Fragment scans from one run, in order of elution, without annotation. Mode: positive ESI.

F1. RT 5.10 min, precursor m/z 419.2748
strong (>30%): 275.0966 334.3608 361.2946 374.3247 383.2476 401.3288
medium (5-30%): 137.0259 268.8005 287.2603 293.2396 316.2761 320.3159 345.2875 402.4064

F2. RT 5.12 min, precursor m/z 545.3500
strong (>30%): 295.2924 311.3413 335.3411 353.2641 403.3220 413.3796 429.3323 485.2339 501.0257 527.0005 527.6462 528.4274 536.4712
medium (5-30%): 212.1360

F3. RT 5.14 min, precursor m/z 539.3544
strong (>30%): 215.0317 445.3171 463.2563 481.3552
medium (5-30%): 122.9535 181.0787 255.2157 411.3022 427.2771 451.3140 479.3891 506.1049 521.1663 522.1175

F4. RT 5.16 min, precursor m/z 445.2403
strong (>30%): 313.2155 371.2738 385.3106 429.1304
medium (5-30%): 181.0733 195.0796 197.1734 239.2817 253.2043 255.1990 311.2868 327.3221 367.3900 427.3592

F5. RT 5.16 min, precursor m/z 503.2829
strong (>30%): 195.0994 253.1409 311.1830 503.2791
medium (5-30%): 181.0836 197.1156 239.1256 297.1679 355.2081 369.2245 371.2079 429.2461 443.2979
weak (<5%): 139.0728

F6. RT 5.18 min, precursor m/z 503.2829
strong (>30%): 195.0657 253.1816 311.1753 369.2544 371.3278 429.3129 443.4079
medium (5-30%): 180.9916 197.2138 239.1072 297.1375 313.2385 445.4484 485.4410

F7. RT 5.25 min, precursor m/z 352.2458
strong (>30%): 334.3049 335.2954
medium (5-30%): 183.0589 194.2140 220.2203 238.0567 278.2445 289.2317 292.2137 293.2371 296.2781 306.3063 307.2875 308.3382

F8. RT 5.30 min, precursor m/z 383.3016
strong (>30%): 181.0833 196.1163 251.1257 309.1668 323.1823 348.2151
medium (5-30%): 183.0635 195.0994 210.1305 235.1300 253.1414 267.1208 295.1503 327.0768

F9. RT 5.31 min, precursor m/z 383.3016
strong (>30%): 253.2505 295.2557 309.2606 323.2881 325.3517 348.2397 365.2973 366.3017
medium (5-30%): 196.2330 251.1432 265.1463 267.1474 347.2806 351.2693

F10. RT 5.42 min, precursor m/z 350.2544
strong (>30%): 292.2228 332.2905
medium (5-30%): 97.0984 194.1788 220.2654 224.0993 250.0916 261.1089 289.1299 291.1315 308.2490 333.2300 334.2527 335.2629

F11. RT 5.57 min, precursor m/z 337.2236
strong (>30%): 292.2020
weak (<5%): 91.0537 279.1574

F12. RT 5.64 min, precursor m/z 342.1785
strong (>30%): 91.0513 279.1988 297.1994 324.3183 325.2562
medium (5-30%): 123.1255 218.2094 236.2311 254.1661 285.2427 296.2503 306.0700 307.2387 327.0546

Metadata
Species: Homo sapiens
Mass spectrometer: LTQ Orbitrap Velos
This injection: time: 12 hours; method: lipidomics, positive mode; treatment: icMERS-CoV infection; material: Calu-3 2B4 cells
Dataset: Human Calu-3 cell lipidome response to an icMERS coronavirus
